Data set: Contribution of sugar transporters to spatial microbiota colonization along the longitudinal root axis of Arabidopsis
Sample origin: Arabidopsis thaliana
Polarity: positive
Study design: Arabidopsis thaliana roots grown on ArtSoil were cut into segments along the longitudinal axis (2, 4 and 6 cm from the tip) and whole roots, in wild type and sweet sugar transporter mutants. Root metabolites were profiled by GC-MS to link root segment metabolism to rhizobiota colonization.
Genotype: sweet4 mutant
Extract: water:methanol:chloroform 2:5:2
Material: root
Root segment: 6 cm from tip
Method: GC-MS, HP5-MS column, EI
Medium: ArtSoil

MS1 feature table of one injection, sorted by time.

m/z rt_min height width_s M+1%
341.0 13.89 1.9e3 2 -
118.1 13.91 6.4e3 2 -
224.1 13.91 2.6e3 3 -
209.0 13.91 1.9e3 3 26
299.1 13.92 2.2e3 2 27
357.1 13.92 2.0e3 2 29
270.0 13.92 1.4e3 1 31
246.0 13.92 1.3e3 2 -
140.0 13.94 2.1e3 2 -
370.1 13.95 1.3e3 2 29
193.0 13.95 2.2e3 3 -
199.1 13.96 2.2e3 4 -
191.1 13.97 1.1e4 2 18
142.1 13.97 4.5e3 2 -
174.0 13.97 2.9e3 2 -
218.0 13.97 2.6e3 4 -
217.1 13.98 7.2e3 5 -
256.1 13.99 2.0e3 2 -
157.1 13.99 3.6e3 3 -
171.0 13.99 1.5e3 3 -
333.1 14.00 4.7e3 2 35
292.1 14.00 2.8e3 2 -
259.0 14.00 2.4e3 3 -
133.0 14.00 8.9e3 4 -
305.1 14.00 7.8e3 2 34
129.0 14.00 7.2e3 2 -
67.0 14.00 4.3e3 2 -
116.0 14.00 2.5e3 3 -
219.0 14.00 1.8e3 4 -
183.0 14.01 8.0e3 2 -
115.0 14.01 3.9e3 3 -
184.0 14.01 3.3e3 5 -
185.0 14.01 3.0e3 2 -
303.1 14.01 2.7e3 2 -
215.0 14.01 2.2e3 2 -
245.0 14.01 2.1e3 2 -
141.0 14.01 1.8e3 3 -
465.2 14.01 1.0e4 2 42
257.0 14.01 8.2e3 2 24
221.1 14.01 6.8e3 2 22
231.0 14.01 4.9e3 2 -
143.0 14.01 3.5e3 3 -
285.0 14.01 3.4e3 2 26
229.0 14.01 2.9e3 2 -
301.0 14.01 2.6e3 2 25
319.1 14.01 2.5e3 2 -
189.0 14.01 2.3e3 5 -
163.0 14.01 1.7e3 2 -
232.0 14.01 1.7e3 2 -
99.0 14.01 1.5e3 3 -
201.0 14.01 1.3e3 2 -
190.0 14.01 1.5e3 3 -
242.2 14.07 1.9e3 2 -
98.0 14.08 1.6e3 3 -
132.0 14.08 8.0e3 2 -
145.0 14.08 4.7e3 2 -
160.1 14.08 4.6e3 2 -
146.1 14.08 3.5e3 4 -
346.2 14.08 1.7e3 2 -
83.0 14.08 1.5e3 4 -
129.0 14.08 7.4e3 2 -
300.1 14.08 1.5e3 2 -
257.1 14.08 1.4e3 2 -
201.1 14.09 1.7e3 3 -
95.0 14.09 1.6e3 5 -
81.0 14.09 1.3e3 5 -
204.0 14.09 3.2e3 3 -
217.1 14.09 1.2e4 2 -
218.1 14.09 4.1e3 3 -
191.1 14.10 4.4e3 3 -
111.0 14.10 2.0e3 2 -
110.0 14.10 2.1e3 6 -
190.0 14.10 1.3e3 3 -
165.0 14.10 2.3e3 3 -
195.1 14.10 2.3e3 2 -
167.0 14.10 1.3e3 3 -
178.0 14.10 4.2e3 2 -
192.0 14.10 2.4e3 3 -
194.1 14.11 8.2e3 2 -
179.1 14.11 7.0e3 2 -
193.1 14.11 4.1e3 2 -
91.0 14.11 3.5e3 3 -
111.1 14.11 2.5e3 1 -
96.0 14.11 2.3e3 4 -
180.0 14.11 1.7e3 3 -
119.1 14.11 6.4e3 3 15
189.0 14.11 3.1e3 3 -
231.0 14.11 1.8e3 3 -
110.1 14.11 1.8e3 1 -
219.0 14.12 3.1e3 3 -
292.1 14.12 6.0e3 2 -
333.1 14.12 5.9e3 2 33
305.1 14.12 2.5e3 3 -
293.1 14.12 2.2e3 2 -
71.1 14.17 1.4e3 2 -
146.1 14.18 3.2e3 2 -
174.1 14.20 4.1e3 2 -
316.1 14.20 2.0e3 2 -
173.0 14.20 1.4e3 3 -
379.2 14.26 2.1e3 2 30
